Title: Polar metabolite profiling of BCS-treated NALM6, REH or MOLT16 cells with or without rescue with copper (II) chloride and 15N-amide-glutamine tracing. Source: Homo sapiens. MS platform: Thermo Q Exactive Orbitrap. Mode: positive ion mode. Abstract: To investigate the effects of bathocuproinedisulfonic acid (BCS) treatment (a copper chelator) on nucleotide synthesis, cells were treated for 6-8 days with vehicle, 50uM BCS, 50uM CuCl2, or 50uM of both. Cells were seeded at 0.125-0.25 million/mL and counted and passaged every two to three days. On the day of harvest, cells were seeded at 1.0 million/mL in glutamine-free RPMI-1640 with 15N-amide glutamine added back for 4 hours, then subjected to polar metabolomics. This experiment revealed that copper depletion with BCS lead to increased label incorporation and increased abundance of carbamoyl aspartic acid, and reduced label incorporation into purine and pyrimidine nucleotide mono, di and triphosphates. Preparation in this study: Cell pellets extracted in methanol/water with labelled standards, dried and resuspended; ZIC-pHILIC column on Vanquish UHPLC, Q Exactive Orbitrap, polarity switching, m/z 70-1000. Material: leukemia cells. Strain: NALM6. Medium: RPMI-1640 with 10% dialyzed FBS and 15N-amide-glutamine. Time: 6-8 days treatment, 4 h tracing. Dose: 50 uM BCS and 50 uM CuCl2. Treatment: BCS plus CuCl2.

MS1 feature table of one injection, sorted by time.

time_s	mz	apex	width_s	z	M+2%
113	327.006	4.6e5	16	-	-
113	78.174	4.5e5	43	-	-
113	105.033	4.1e5	9	-	-
113	650.436	3.3e5	19	1	-
113	209.117	2.9e5	20	-	-
113	708.540	2.5e5	15	-	-
113	84.731	2.2e5	37	-	-
113	237.112	1.9e5	15	-	-
113	331.001	1.7e5	15	-	-
113	88.289	1.5e5	25	-	-
113	556.301	1.3e5	6	-	-
113	275.112	1.2e5	9	-	-
115	720.548	5.6e5	29	-	-
115	731.602	3.3e5	44	-	-
115	485.358	3.1e5	20	-	-
115	572.333	2.3e5	22	-	-
115	476.004	1.9e5	29	-	-
115	78.286	1.9e5	37	-	-
115	369.236	1.9e5	15	-	-
115	554.286	1.8e5	9	-	-
115	293.173	1.7e5	20	-	-
115	550.352	1.6e5	18	-	-
115	92.509	1.5e5	19	-	-
115	77.038	1.4e5	20	-	-
115	401.205	1.3e5	23	-	-
115	291.252	1.3e5	13	-	-
115	312.113	1.2e5	9	-	-
115	227.164	1.1e5	10	-	-
116	814.682	4.3e5	66	-	-
116	269.210	1.9e5	20	-	-
116	181.122	1.3e5	44	-	-
116	522.319	1.3e5	18	-	-
116	247.226	1.2e5	13	-	-
118	811.663	4.2e5	47	-	-
118	775.634	2.9e5	23	-	-
118	288.252	1.8e5	25	-	-
118	195.138	1.7e5	40	-	-
118	786.518	1.6e5	13	-	-
118	755.569	1.3e5	54	-	-
118	251.200	1.2e5	10	-	-
118	526.378	1.0e5	9	-	-
118	139.112	1.0e5	13	-	-
119	101.071	6.5e5	7	-	-
119	118.065	6.3e5	45	-	-
119	360.179	6.1e5	26	1	-
119	125.082	5.9e5	7	-	-
119	73.076	4.1e5	13	-	-
119	110.071	3.9e5	12	-	-
119	154.098	3.5e5	4	-	-
119	149.082	3.0e5	9	-	-
119	362.757	2.0e5	18	-	-
119	242.175	1.9e5	41	-	-
119	482.323	1.8e5	18	-	-
119	113.071	1.7e5	12	-	-
119	421.316	1.6e5	15	-	-
119	101.060	1.5e5	25	-	-
119	727.540	1.0e5	12	-	-
121	251.185	4.8e5	26	-	-
121	373.174	2.3e5	43	-	-
121	192.138	2.2e5	31	-	-
121	676.541	2.1e5	37	-	-
121	309.226	2.1e5	35	-	-
121	205.159	1.9e5	38	-	-
121	344.155	1.5e5	23	-	-
121	272.221	1.4e5	41	-	-
121	501.114	1.4e5	19	-	-
121	205.086	1.3e5	54	-	-
121	546.355	9.2e4	10	-	-
122	706.586	3.6e5	48	-	-
122	544.341	2.9e5	16	-	-
122	378.986	2.8e5	20	-	-
122	365.093	2.7e5	19	-	-
122	815.690	2.5e5	54	-	-
122	760.649	2.3e5	34	-	-
122	123.092	1.6e5	12	-	-
122	524.335	1.5e5	22	-	-
122	114.037	1.3e5	10	-	-
122	247.087	1.0e5	9	-	-
124	266.075	2.7e5	18	-	-
124	357.086	2.5e5	22	-	-
124	237.184	1.4e5	22	-	-
125	209.154	2.8e5	38	-	-
125	175.148	2.6e5	32	-	-
125	217.107	2.2e5	29	-	-
125	352.131	2.1e5	18	-	-
125	776.602	1.5e5	41	-	-
125	816.638	1.3e5	29	-	-
125	209.060	1.3e5	44	-	-
125	256.226	1.1e5	34	-	-
125	510.355	1.1e5	13	-	-
126	525.375	5.0e5	23	-	-
126	393.157	2.9e5	19	-	-
126	193.159	2.7e5	47	-	-
126	476.305	2.5e5	19	-	-
126	523.359	2.2e5	21	-	-
126	520.334	1.8e5	21	-	-
126	91.054	1.7e5	37	-	-
126	164.143	1.5e5	41	-	-
126	664.525	1.3e5	18	-	-
126	225.148	1.2e5	15	-	-
